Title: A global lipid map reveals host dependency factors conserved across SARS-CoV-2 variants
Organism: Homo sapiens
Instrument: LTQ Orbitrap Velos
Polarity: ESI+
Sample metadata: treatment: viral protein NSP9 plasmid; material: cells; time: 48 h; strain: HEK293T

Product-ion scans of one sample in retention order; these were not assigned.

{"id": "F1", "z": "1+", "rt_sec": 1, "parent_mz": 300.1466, "peak_list": [[95.0811, 9.7], [106.0211, 5.0], [110.9627, 5.8], [118.0695, 4.3], [146.0955, 5.9], [238.0309, 5.8], [240.1238, 18.5], [241.2229, 5.6], [264.2497, 8.9], [265.2490, 7.2], [268.2884, 39.5], [281.2617, 7.2], [282.2424, 52.5], [283.2260, 100.0]]}

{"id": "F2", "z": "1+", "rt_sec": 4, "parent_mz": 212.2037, "peak_list": [[86.1116, 100.0], [100.1305, 27.7], [122.0932, 3.7], [123.1648, 9.1], [136.0338, 24.1], [140.1461, 10.7], [152.1706, 2.7], [153.1252, 45.6], [170.1672, 7.8], [170.9971, 4.8], [179.1707, 64.0], [194.1891, 8.5], [195.2335, 75.7], [196.0357, 9.9]]}

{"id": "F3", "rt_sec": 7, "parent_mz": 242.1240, "peak_list": [[86.0924, 7.5], [107.9683, 15.1], [142.1344, 8.6], [169.8816, 3.2], [179.1836, 14.5], [181.9835, 20.1], [211.2079, 10.5], [225.2198, 100.0]]}

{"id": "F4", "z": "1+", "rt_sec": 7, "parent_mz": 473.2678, "peak_list": [[237.2571, 34.0], [239.2061, 45.4], [251.0251, 51.5], [253.1938, 31.3], [255.2727, 28.2], [267.1335, 46.4], [281.1733, 35.4], [293.1320, 51.6], [295.1532, 38.6], [343.2726, 61.2], [357.2139, 26.1], [412.0901, 33.3], [436.9605, 49.6], [456.3708, 100.0]]}

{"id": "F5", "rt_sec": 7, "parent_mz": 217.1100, "peak_list": [[111.0440, 8.1], [152.1086, 2.5], [155.0710, 25.4], [167.1030, 2.5], [173.0816, 18.5], [186.9315, 2.3], [199.0969, 5.6], [217.1078, 100.0]]}

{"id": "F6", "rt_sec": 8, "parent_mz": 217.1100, "peak_list": [[111.0984, 4.9], [129.0404, 18.9], [142.9703, 3.4], [157.0749, 5.8], [173.0877, 86.5], [176.0222, 4.3], [199.1381, 100.0]]}

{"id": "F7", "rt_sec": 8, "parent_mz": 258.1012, "peak_list": [[126.1566, 1.7], [159.0298, 2.0], [169.2064, 1.6], [170.9193, 1.8], [188.1857, 1.7], [232.0561, 1.6], [258.0972, 100.0]]}

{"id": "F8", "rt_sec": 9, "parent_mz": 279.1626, "peak_list": [[112.0696, 93.8], [220.9718, 99.6], [254.0592, 100.0]]}

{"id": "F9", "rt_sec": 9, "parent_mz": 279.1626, "peak_list": [[97.0062, 3.2], [109.1223, 16.2], [131.1392, 3.3], [139.1551, 14.4], [141.1677, 34.2], [149.0890, 54.7], [151.0780, 2.7], [160.9967, 2.1], [179.1674, 5.8], [195.1130, 17.1], [205.1506, 100.0], [221.1335, 23.8], [243.2279, 24.0], [261.3187, 31.7]]}

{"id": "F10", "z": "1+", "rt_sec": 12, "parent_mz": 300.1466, "peak_list": [[82.0738, 4.9], [138.1024, 8.6], [219.0071, 5.0], [225.1848, 12.8], [228.0192, 13.6], [229.2726, 5.8], [243.1950, 100.0], [256.1221, 17.3], [264.2822, 6.1], [265.0872, 14.0], [268.2682, 64.7], [269.2195, 32.8], [282.1998, 69.2], [283.1124, 87.6]]}

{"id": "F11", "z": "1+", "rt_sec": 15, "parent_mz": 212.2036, "peak_list": [[71.0954, 4.6], [86.1233, 100.0], [122.0764, 2.4], [124.1423, 3.7], [127.1202, 15.0], [136.1566, 45.4], [140.0684, 3.2], [153.1794, 23.2], [155.1774, 3.1], [166.1662, 5.3], [176.1347, 3.4], [178.2148, 22.8], [179.1330, 39.2], [194.2076, 9.9]]}

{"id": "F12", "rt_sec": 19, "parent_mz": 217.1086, "peak_list": [[59.1550, 13.5], [111.2611, 19.2], [129.0776, 2.3], [155.0706, 52.4], [173.2296, 100.0], [198.1513, 5.9], [199.2827, 97.0]]}

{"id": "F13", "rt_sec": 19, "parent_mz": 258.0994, "peak_list": [[105.8737, 1.8], [122.1638, 1.5], [154.9068, 1.5], [205.8862, 1.9], [207.9866, 1.6], [226.1271, 1.7], [258.0976, 100.0]]}

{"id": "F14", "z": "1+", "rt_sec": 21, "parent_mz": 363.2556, "peak_list": [[99.1224, 24.6], [148.9593, 59.7], [247.1827, 100.0], [256.9165, 7.9], [264.0934, 11.1], [265.1517, 26.8], [280.9224, 17.4], [289.0644, 12.3], [305.2702, 10.4], [325.2426, 6.6], [331.8008, 14.7], [335.4062, 6.9], [345.0285, 15.4], [346.3485, 9.0]]}

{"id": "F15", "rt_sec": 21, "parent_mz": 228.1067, "peak_list": [[92.0461, 2.9], [113.0757, 2.5], [128.1079, 3.4], [208.0900, 2.9], [222.9200, 3.1], [228.1066, 100.0]]}

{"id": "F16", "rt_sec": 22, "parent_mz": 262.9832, "peak_list": [[104.9929, 100.0], [126.0257, 5.1], [173.0337, 4.7], [180.9786, 4.8], [183.9557, 5.3], [217.8595, 4.1], [221.2062, 4.7], [226.2452, 4.8]]}

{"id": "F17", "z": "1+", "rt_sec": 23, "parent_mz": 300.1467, "peak_list": [[114.0905, 5.8], [199.1945, 6.3], [214.9956, 3.1], [216.1911, 10.8], [239.2989, 2.6], [264.1689, 8.7], [265.2535, 9.2], [268.3236, 62.4], [282.0269, 38.8], [283.2393, 100.0]]}

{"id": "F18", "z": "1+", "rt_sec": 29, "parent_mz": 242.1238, "peak_list": [[85.1195, 2.6], [102.0338, 5.2], [135.1519, 14.8], [165.0823, 31.1], [169.0405, 8.7], [172.1383, 29.3], [178.1968, 12.9], [182.1329, 32.8], [184.1206, 6.9], [207.2590, 25.0], [214.2050, 18.4], [225.2295, 100.0]]}

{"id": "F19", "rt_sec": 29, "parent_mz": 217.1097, "peak_list": [[119.0822, 4.9], [129.1664, 19.0], [143.0655, 4.4], [155.0655, 85.4], [171.1963, 6.0], [173.0414, 100.0], [185.0361, 5.5], [199.1630, 91.1]]}

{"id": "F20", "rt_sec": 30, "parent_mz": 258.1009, "peak_list": [[175.8198, 1.7], [192.2046, 1.8], [258.0977, 100.0]]}

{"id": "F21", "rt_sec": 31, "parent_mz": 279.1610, "peak_list": [[99.9906, 30.4], [104.0624, 28.8], [196.8953, 37.1], [209.2108, 30.9], [220.9707, 100.0], [244.2001, 35.3], [257.0854, 30.4], [279.1577, 62.5]]}

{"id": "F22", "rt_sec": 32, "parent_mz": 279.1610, "peak_list": [[121.0836, 2.5], [149.1239, 10.3], [187.0825, 6.2], [195.2272, 19.7], [203.2158, 5.5], [205.1362, 100.0], [219.1754, 24.9], [237.1724, 14.1], [243.3029, 7.1], [259.0161, 4.7], [261.1646, 78.5], [261.9502, 23.6]]}

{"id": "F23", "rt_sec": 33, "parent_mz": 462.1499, "peak_list": [[167.1035, 3.9], [319.0920, 4.2], [339.2496, 7.7], [344.1452, 6.2], [361.2045, 7.1], [363.2958, 3.0], [376.9043, 7.6], [380.0966, 4.3], [399.2289, 7.2], [417.8998, 6.7], [427.2840, 19.5], [443.4844, 7.1], [445.0509, 100.0], [454.3754, 15.0]]}

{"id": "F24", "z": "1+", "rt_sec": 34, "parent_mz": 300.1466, "peak_list": [[95.0891, 9.6], [123.0120, 20.7], [123.8932, 5.9], [129.1665, 9.2], [149.0941, 3.7], [152.1849, 5.2], [205.2359, 11.2], [213.0428, 5.6], [225.2232, 10.7], [241.1401, 10.3], [255.0646, 6.1], [268.3304, 100.0], [282.2876, 60.3], [283.2285, 44.8]]}

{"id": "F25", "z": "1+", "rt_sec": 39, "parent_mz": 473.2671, "peak_list": [[140.1783, 50.8], [159.1903, 39.4], [239.1796, 28.4], [303.0716, 63.2], [323.1993, 27.5], [325.6706, 18.4], [354.9804, 20.9], [357.2387, 18.1], [375.1744, 44.4], [399.2458, 34.8], [400.9851, 16.6], [415.2537, 41.0], [455.8775, 100.0], [457.2584, 37.0]]}

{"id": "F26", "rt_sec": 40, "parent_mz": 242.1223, "peak_list": [[101.0436, 18.1], [137.1316, 7.4], [142.0712, 6.4], [149.0818, 8.7], [151.1642, 8.9], [200.9593, 6.2], [207.2206, 22.3], [214.2234, 4.0], [222.2043, 9.0], [224.1964, 100.0], [225.2455, 57.3]]}

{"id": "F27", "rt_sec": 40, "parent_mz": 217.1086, "peak_list": [[125.1615, 21.8], [129.0385, 15.6], [143.1010, 3.6], [155.0568, 100.0], [158.1700, 4.3], [173.1000, 82.9], [199.1282, 98.8]]}

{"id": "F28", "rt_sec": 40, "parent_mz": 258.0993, "peak_list": [[90.9189, 1.9], [99.9918, 1.9], [201.8024, 2.2], [214.0019, 2.1], [258.0974, 100.0]]}

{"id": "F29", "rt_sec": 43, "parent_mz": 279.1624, "peak_list": [[110.9701, 93.1], [130.0720, 95.5], [220.9717, 100.0]]}

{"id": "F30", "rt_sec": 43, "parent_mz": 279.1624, "peak_list": [[57.0436, 4.8], [131.1736, 5.1], [148.9590, 61.0], [181.1718, 3.4], [205.0396, 100.0], [211.1754, 8.7], [219.1835, 20.2], [221.2569, 66.7], [233.1705, 6.2], [251.2003, 3.1], [261.2367, 72.2], [262.1926, 15.2]]}

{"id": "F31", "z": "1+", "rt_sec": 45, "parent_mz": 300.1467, "peak_list": [[99.8694, 7.7], [168.1783, 11.5], [194.2440, 10.2], [199.1790, 5.6], [239.1392, 18.3], [263.9617, 12.5], [268.3073, 100.0], [272.2642, 10.0], [281.1758, 5.7], [282.3380, 20.6], [283.2750, 72.2], [291.1602, 22.4]]}

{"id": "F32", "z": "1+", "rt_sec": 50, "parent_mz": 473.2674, "peak_list": [[147.1550, 15.4], [267.2005, 16.3], [303.1642, 16.9], [357.2088, 47.2], [375.3911, 33.4], [388.8911, 14.0], [391.0948, 49.4], [399.2122, 25.4], [413.3844, 16.1], [415.2592, 33.5], [417.3546, 13.9], [436.2149, 26.0], [442.7878, 100.0], [455.1944, 23.4]]}

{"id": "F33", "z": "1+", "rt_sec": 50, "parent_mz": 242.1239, "peak_list": [[137.0918, 11.3], [171.1332, 15.8], [181.9766, 18.5], [183.1978, 6.4], [185.1630, 12.9], [206.1131, 10.6], [212.2229, 15.0], [224.2132, 100.0], [225.1354, 75.9]]}

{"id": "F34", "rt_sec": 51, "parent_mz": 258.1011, "peak_list": [[100.9892, 1.9], [136.8714, 1.9], [136.9154, 1.8], [171.0893, 1.9], [181.8303, 1.9], [256.1109, 1.8], [258.0976, 100.0]]}

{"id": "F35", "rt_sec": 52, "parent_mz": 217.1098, "peak_list": [[128.8552, 4.9], [130.1068, 3.0], [143.0774, 4.4], [155.0413, 87.6], [158.0791, 10.3], [173.1474, 49.5], [199.1494, 100.0]]}

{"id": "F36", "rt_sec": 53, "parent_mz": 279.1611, "peak_list": [[97.0874, 6.4], [109.1415, 5.6], [125.1509, 3.3], [149.0422, 37.1], [167.0509, 10.2], [173.0916, 5.8], [189.1657, 7.5], [205.0604, 80.8], [209.2262, 4.1], [221.1491, 6.5], [237.1840, 6.6], [243.1913, 5.5], [251.2133, 8.9], [261.2185, 100.0]]}

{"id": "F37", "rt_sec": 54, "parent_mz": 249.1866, "peak_list": [[118.0587, 11.0], [132.0663, 9.2], [147.1340, 12.9], [157.0182, 2.9], [161.0121, 100.0], [167.1650, 4.8], [176.1717, 96.6], [178.0905, 2.5], [189.1706, 12.2]]}

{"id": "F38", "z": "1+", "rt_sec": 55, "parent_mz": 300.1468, "peak_list": [[83.1062, 2.5], [95.1014, 12.1], [118.0131, 5.9], [135.1392, 4.8], [225.2298, 20.1], [254.2406, 23.7], [257.9574, 6.4], [258.9537, 2.6], [273.1853, 4.0], [281.1973, 20.4], [282.2310, 57.7], [283.2906, 100.0]]}

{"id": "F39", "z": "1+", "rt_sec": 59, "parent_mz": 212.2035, "peak_list": [[72.0463, 46.1], [84.9884, 14.6], [122.1142, 13.6], [136.0669, 100.0], [140.1698, 26.0], [152.0562, 44.7], [194.0580, 7.4], [195.1838, 59.8]]}

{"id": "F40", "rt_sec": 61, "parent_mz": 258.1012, "peak_list": [[150.8421, 2.4], [166.0289, 1.8], [258.0977, 100.0]]}

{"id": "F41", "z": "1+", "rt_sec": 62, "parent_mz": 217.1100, "peak_list": [[87.0786, 2.2], [109.1348, 7.2], [111.0967, 8.5], [131.1216, 3.9], [155.1481, 71.8], [158.0876, 16.7], [173.1202, 88.3], [175.0308, 12.7], [199.1116, 100.0]]}

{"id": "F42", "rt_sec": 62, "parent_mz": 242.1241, "peak_list": [[81.0123, 2.9], [130.1372, 3.7], [142.1631, 29.9], [167.1696, 18.5], [184.0741, 3.3], [199.8158, 7.0], [224.2654, 54.7], [225.2325, 100.0]]}

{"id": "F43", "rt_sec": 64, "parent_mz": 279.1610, "peak_list": [[98.0714, 29.6], [103.0990, 32.8], [106.0567, 29.2], [110.9247, 29.7], [132.8482, 29.1], [144.1766, 53.0], [148.8577, 33.5], [169.1829, 34.8], [220.9734, 100.0], [228.8633, 32.4], [279.1584, 62.1]]}

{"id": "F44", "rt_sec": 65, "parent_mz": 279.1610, "peak_list": [[147.1054, 21.3], [149.0445, 70.1], [167.2068, 6.5], [191.2097, 12.3], [203.1679, 6.4], [203.9239, 12.4], [205.0563, 100.0], [220.0270, 7.5], [220.9093, 15.3], [223.1602, 19.8], [243.1548, 32.6], [247.1967, 8.0], [261.1943, 35.7], [262.2639, 25.0]]}

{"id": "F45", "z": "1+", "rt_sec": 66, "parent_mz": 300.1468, "peak_list": [[111.0452, 8.0], [151.0861, 4.0], [198.9704, 13.0], [209.1522, 4.0], [223.1877, 2.8], [241.0117, 24.1], [273.2345, 13.9], [282.1308, 53.2], [283.1718, 100.0]]}

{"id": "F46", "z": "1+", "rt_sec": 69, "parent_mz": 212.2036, "peak_list": [[83.0032, 5.1], [126.1177, 26.3], [152.1640, 42.1], [153.1917, 14.6], [179.2137, 8.1], [194.1296, 100.0], [195.1865, 84.8]]}

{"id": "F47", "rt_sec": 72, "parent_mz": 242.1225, "peak_list": [[97.0945, 4.9], [138.1823, 9.8], [184.2054, 21.7], [207.1558, 28.2], [223.2151, 19.5], [224.2719, 100.0], [225.2827, 29.2]]}

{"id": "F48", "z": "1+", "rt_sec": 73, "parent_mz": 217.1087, "peak_list": [[89.0187, 26.1], [111.0515, 47.5], [129.0573, 21.8], [130.0265, 19.7], [155.1042, 100.0], [157.9478, 40.0], [173.0976, 93.0], [198.9956, 68.8]]}

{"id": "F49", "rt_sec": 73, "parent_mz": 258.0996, "peak_list": [[143.8580, 2.0], [184.0421, 1.9], [229.1378, 2.0], [258.0974, 100.0]]}

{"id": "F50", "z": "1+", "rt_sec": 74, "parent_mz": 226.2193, "peak_list": [[56.0130, 12.8], [72.0519, 19.4], [81.0550, 14.5], [99.0794, 6.0], [127.1643, 4.0], [136.0753, 11.0], [139.1726, 5.7], [150.1388, 27.3], [155.0904, 10.4], [192.1746, 8.4], [193.1419, 21.9], [194.1880, 6.5], [208.1867, 100.0], [209.1316, 22.3]]}

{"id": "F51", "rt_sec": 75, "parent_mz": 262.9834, "peak_list": [[105.0586, 100.0], [132.1658, 43.4], [151.1547, 70.5], [177.2180, 64.2], [203.1172, 22.1], [205.2312, 37.9], [227.0655, 13.4]]}

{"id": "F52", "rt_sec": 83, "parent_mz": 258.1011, "peak_list": [[109.1151, 1.8], [120.9736, 2.0], [124.0344, 2.4], [138.8260, 2.4], [215.9790, 1.9], [242.1149, 2.1], [258.0977, 100.0]]}

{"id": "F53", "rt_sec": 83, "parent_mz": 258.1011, "peak_list": [[132.0601, 18.4], [143.0866, 18.9], [156.1290, 4.6], [198.0224, 9.1], [223.0870, 6.3], [231.2887, 5.0], [240.2345, 100.0], [241.2363, 45.4]]}

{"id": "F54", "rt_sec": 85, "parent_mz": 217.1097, "peak_list": [[100.0574, 2.4], [111.1456, 51.2], [149.1633, 11.4], [155.0931, 84.4], [157.9928, 2.6], [173.1686, 88.7], [175.9797, 11.9], [199.0581, 100.0], [199.7770, 2.7]]}

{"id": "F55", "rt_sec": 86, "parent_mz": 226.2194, "peak_list": [[88.0390, 8.7], [95.0116, 2.4], [121.1636, 7.3], [136.0959, 15.5], [141.0686, 24.7], [150.1750, 47.7], [166.1247, 44.1], [167.1810, 72.8], [170.1611, 16.6], [183.1532, 4.1], [193.2298, 100.0], [194.1343, 14.4], [208.1059, 40.1], [209.0838, 17.5]]}

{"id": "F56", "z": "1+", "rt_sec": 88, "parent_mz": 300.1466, "peak_list": [[125.0820, 21.7], [142.0530, 5.8], [185.0779, 4.3], [202.9215, 4.2], [239.2479, 8.5], [240.1326, 8.6], [244.2531, 3.2], [256.2904, 8.0], [259.0645, 3.7], [281.3280, 17.5], [283.3553, 100.0]]}

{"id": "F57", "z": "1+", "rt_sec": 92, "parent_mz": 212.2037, "peak_list": [[83.0540, 5.3], [126.0953, 17.4], [136.0852, 17.8], [140.0543, 4.6], [141.1413, 16.4], [150.1623, 20.1], [153.1947, 25.6], [179.1206, 21.4], [194.1541, 100.0]]}

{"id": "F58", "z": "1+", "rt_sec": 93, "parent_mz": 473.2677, "peak_list": [[187.0190, 11.9], [191.2004, 11.9], [267.1001, 26.8], [310.9777, 19.0], [325.1877, 48.2], [357.1869, 28.5], [369.1672, 12.8], [385.1756, 27.5], [412.9300, 59.9], [415.2833, 43.6], [416.0203, 10.9], [431.3485, 32.2], [454.9454, 11.4], [456.2982, 100.0]]}

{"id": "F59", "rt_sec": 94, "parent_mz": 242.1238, "peak_list": [[124.2355, 4.4], [135.1923, 7.8], [142.2546, 14.8], [144.2460, 6.7], [182.2179, 26.1], [183.2728, 6.1], [196.2724, 9.5], [198.4426, 4.7], [224.3060, 100.0], [225.2602, 83.9], [226.0248, 7.5]]}

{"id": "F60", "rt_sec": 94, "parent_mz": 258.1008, "peak_list": [[98.9169, 2.0], [107.9107, 1.7], [142.1604, 1.8], [145.0965, 1.7], [176.9437, 1.6], [204.8484, 1.6], [224.0302, 1.6], [258.0976, 100.0]]}

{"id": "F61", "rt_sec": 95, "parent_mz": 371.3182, "peak_list": [[111.0591, 7.6], [129.1053, 21.7], [133.1162, 15.2], [147.1193, 42.7], [221.1386, 8.8], [241.2635, 22.7], [259.2517, 100.0], [268.3351, 8.8], [302.8444, 8.9], [312.7760, 10.9], [341.8034, 7.5], [353.3200, 39.3], [355.1878, 19.4], [362.7759, 14.8]]}

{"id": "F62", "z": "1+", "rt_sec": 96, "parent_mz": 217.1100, "peak_list": [[107.0794, 7.0], [111.1250, 19.6], [123.0179, 2.6], [128.9814, 2.7], [155.1104, 47.1], [158.0710, 18.6], [173.1735, 74.8], [185.1873, 10.0], [199.1317, 100.0]]}

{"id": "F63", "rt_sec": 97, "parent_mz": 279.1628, "peak_list": [[95.0915, 9.9], [101.0162, 5.3], [128.9529, 5.0], [149.1377, 37.7], [155.0663, 13.5], [167.1625, 14.9], [180.1954, 4.7], [205.1079, 100.0], [219.0555, 54.6], [221.2368, 19.8], [235.0431, 23.5], [243.2899, 15.8], [261.3205, 67.1], [262.2392, 12.3]]}

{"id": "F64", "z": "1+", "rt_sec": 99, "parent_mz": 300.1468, "peak_list": [[95.0728, 6.4], [186.1401, 16.6], [212.0754, 9.2], [224.2007, 2.8], [225.1292, 6.5], [226.1825, 29.4], [227.1821, 5.1], [237.0968, 5.3], [258.1897, 14.5], [268.2426, 98.0], [269.2512, 42.4], [282.3233, 97.6], [283.2823, 100.0]]}

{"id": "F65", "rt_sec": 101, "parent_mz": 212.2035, "peak_list": [[141.0930, 39.8], [166.1192, 68.7], [171.0246, 5.0], [179.1023, 44.6], [180.2346, 22.5], [195.2081, 100.0]]}

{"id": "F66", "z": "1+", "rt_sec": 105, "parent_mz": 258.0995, "peak_list": [[208.8188, 2.3], [258.0971, 100.0]]}

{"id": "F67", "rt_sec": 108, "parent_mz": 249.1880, "peak_list": [[118.0307, 14.8], [123.0863, 2.3], [133.0780, 10.9], [149.1554, 2.7], [161.0978, 66.5], [176.1707, 100.0], [191.0496, 12.1], [193.2155, 21.3], [203.1843, 10.0], [206.2163, 2.7], [220.9766, 4.2], [231.2562, 2.8]]}

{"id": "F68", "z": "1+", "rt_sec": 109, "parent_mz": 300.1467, "peak_list": [[109.1440, 4.1], [125.0779, 4.0], [166.0855, 4.8], [185.1843, 3.4], [226.2590, 12.2], [227.0273, 2.5], [265.2875, 4.9], [268.7146, 25.6], [271.8815, 12.2], [273.2938, 3.0], [283.3009, 100.0]]}

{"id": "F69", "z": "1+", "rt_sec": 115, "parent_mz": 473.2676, "peak_list": [[167.0446, 31.3], [324.9356, 26.8], [354.9677, 22.0], [365.3292, 37.2], [389.0266, 21.5], [391.1668, 60.6], [399.2095, 25.3], [405.0221, 31.9], [413.3849, 62.7], [415.0886, 100.0], [427.4079, 25.6], [436.7090, 41.1], [439.5045, 35.9], [455.0886, 46.0]]}

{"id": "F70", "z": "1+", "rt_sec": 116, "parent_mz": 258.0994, "peak_list": [[124.0844, 2.0], [132.9646, 2.4], [166.9705, 2.4], [185.1319, 2.0], [254.0935, 2.0], [256.0345, 1.9], [258.0973, 100.0]]}

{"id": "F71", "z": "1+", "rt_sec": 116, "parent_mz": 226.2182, "peak_list": [[69.0470, 8.4], [129.0943, 3.6], [137.9972, 5.2], [154.0461, 9.8], [158.0814, 22.9], [166.0957, 48.8], [167.1561, 100.0], [184.0577, 14.1], [192.1133, 8.4], [193.1441, 37.2], [194.0304, 34.0], [209.2509, 20.5]]}

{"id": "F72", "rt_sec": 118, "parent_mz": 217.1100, "peak_list": [[111.0579, 6.4], [128.9427, 11.6], [131.1332, 2.1], [143.1163, 7.3], [155.0286, 57.6], [157.9886, 25.4], [173.1095, 100.0], [185.0576, 9.6], [199.1095, 98.4]]}

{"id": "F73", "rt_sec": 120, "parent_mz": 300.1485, "peak_list": [[66.9873, 2.5], [97.1015, 13.5], [129.0977, 11.1], [169.0638, 11.4], [180.1098, 3.5], [182.0050, 9.5], [200.1829, 10.8], [240.0906, 7.9], [243.0872, 8.2], [257.0166, 5.9], [264.2225, 9.3], [268.2393, 76.5], [282.1394, 100.0], [292.0004, 15.6]]}

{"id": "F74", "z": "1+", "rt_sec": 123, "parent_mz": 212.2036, "peak_list": [[99.0127, 4.3], [141.1865, 28.0], [150.1037, 31.7], [152.1528, 100.0], [177.9720, 5.6], [194.2014, 49.6]]}

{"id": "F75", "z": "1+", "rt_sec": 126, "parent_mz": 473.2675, "peak_list": [[254.2191, 42.2], [302.6729, 58.3], [329.1669, 41.9], [336.9515, 24.5], [350.3666, 43.1], [357.2519, 60.5], [385.3000, 52.3], [387.9452, 91.7], [389.1453, 35.4], [413.0077, 47.5], [415.1529, 100.0], [428.9598, 28.4], [455.3669, 78.4], [456.4985, 39.8]]}

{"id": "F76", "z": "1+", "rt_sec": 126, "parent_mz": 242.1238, "peak_list": [[119.1397, 1.8], [120.9939, 1.3], [219.1111, 2.3], [224.1678, 2.9], [242.1224, 100.0]]}

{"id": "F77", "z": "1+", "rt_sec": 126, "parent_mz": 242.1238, "peak_list": [[137.1825, 10.2], [141.9074, 22.3], [157.1474, 17.5], [165.0376, 11.3], [179.1587, 50.5], [196.2148, 10.6], [200.2091, 29.6], [207.2527, 77.4], [225.2630, 100.0]]}

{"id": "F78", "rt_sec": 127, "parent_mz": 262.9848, "peak_list": [[105.0506, 100.0], [119.0349, 14.9], [132.1615, 16.3], [135.0563, 22.5], [139.0546, 8.1], [151.1804, 11.2], [180.8890, 5.2], [188.9966, 17.2], [215.2714, 10.8], [217.2449, 19.0], [245.1409, 98.7]]}

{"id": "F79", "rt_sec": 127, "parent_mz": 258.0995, "peak_list": [[126.0042, 2.3], [150.0499, 2.1], [216.0224, 2.0], [258.0971, 100.0]]}

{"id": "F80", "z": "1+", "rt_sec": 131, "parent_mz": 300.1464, "peak_list": [[81.0252, 4.6], [178.1397, 5.4], [179.1875, 5.0], [212.2606, 3.2], [216.7550, 7.0], [227.2437, 42.1], [240.9696, 67.5], [242.2586, 6.4], [244.2235, 15.0], [245.2448, 5.6], [258.2214, 74.9], [283.2591, 100.0]]}

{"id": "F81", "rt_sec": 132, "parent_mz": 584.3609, "peak_list": [[214.8645, 7.7], [221.1808, 6.9], [258.9564, 6.0], [273.7245, 8.6], [323.2242, 6.8], [430.5009, 9.6], [456.9969, 6.6], [515.6516, 8.2], [543.7170, 6.4], [552.7822, 6.6], [566.9996, 100.0], [572.4786, 54.7], [573.1355, 53.1], [575.8291, 33.8]]}

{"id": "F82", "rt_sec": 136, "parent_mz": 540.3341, "peak_list": [[177.1259, 2.7], [215.1373, 3.6], [273.8290, 6.8], [315.2507, 4.1], [390.3558, 2.7], [434.9930, 2.7], [488.0107, 4.1], [508.6117, 4.8], [513.6829, 5.3], [522.5520, 21.9], [523.3223, 100.0], [528.6577, 18.0], [529.4064, 2.9], [531.7628, 34.8]]}

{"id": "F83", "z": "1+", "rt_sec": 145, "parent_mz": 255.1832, "peak_list": [[123.1140, 6.3], [131.1029, 6.2], [135.1173, 3.4], [157.1635, 6.9], [173.2262, 4.6], [181.1519, 8.5], [195.1459, 34.1], [201.1805, 8.2], [209.0572, 18.6], [211.1123, 9.0], [223.1918, 12.4], [227.2433, 4.5], [237.2458, 100.0], [238.1818, 20.2]]}

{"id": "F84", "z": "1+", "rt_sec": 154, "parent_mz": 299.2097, "peak_list": [[137.0750, 10.0], [155.1588, 24.7], [179.2021, 5.3], [183.1116, 4.8], [184.1541, 6.6], [198.1254, 100.0], [210.1892, 8.7], [238.2269, 21.6], [256.1649, 7.1], [267.1590, 11.9], [268.1936, 39.8], [271.2583, 6.4], [281.1668, 17.4], [282.1842, 21.7]]}

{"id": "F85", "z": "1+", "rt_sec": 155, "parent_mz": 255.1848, "peak_list": [[123.1507, 18.0], [125.1412, 17.5], [155.0908, 46.0], [172.9938, 61.0], [186.9925, 100.0], [188.0799, 8.2], [237.1886, 97.3], [238.2362, 15.9]]}

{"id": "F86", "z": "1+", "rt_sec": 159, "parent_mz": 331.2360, "peak_list": [[110.0747, 2.5], [185.0716, 100.0], [187.0977, 9.2], [199.1001, 22.0], [256.1659, 12.5], [270.2671, 4.9], [313.2245, 2.6]]}

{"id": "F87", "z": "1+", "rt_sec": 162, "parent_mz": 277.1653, "peak_list": [[109.0611, 3.4], [151.1075, 12.6], [164.0775, 17.8], [171.1968, 53.3], [178.2310, 22.4], [208.2549, 28.5], [215.0987, 8.4], [231.2070, 18.8], [232.9577, 37.3], [235.1974, 5.4], [241.1603, 22.1], [245.2003, 50.3], [259.2314, 100.0]]}

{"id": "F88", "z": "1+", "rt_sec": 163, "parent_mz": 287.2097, "peak_list": [[155.1477, 8.3], [175.0777, 2.9], [176.9295, 3.6], [213.0762, 3.7], [225.0430, 3.0], [226.1423, 100.0], [231.2605, 2.0], [237.1516, 2.6], [242.9663, 5.0], [255.1125, 57.5], [255.8174, 3.1], [269.2658, 13.4]]}

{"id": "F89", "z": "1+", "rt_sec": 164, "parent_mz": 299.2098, "peak_list": [[116.1102, 3.7], [155.0092, 10.8], [198.1729, 100.0], [199.1182, 6.5], [210.2150, 3.8], [217.1982, 3.5], [237.2885, 3.6], [238.2115, 3.6], [254.9946, 8.6], [256.2704, 6.0], [263.1245, 6.2], [267.2334, 15.2], [268.2585, 8.7], [281.1505, 13.5]]}

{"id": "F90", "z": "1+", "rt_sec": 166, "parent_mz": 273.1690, "peak_list": [[59.0826, 9.0], [112.9237, 4.0], [128.0941, 6.4], [171.0812, 6.7], [199.1752, 5.8], [205.0923, 2.8], [212.2521, 100.0], [215.0240, 26.1], [217.1900, 7.7], [241.2764, 8.9], [255.2277, 27.2]]}

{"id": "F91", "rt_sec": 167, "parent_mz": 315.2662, "peak_list": [[254.2135, 100.0], [315.2664, 41.3]]}
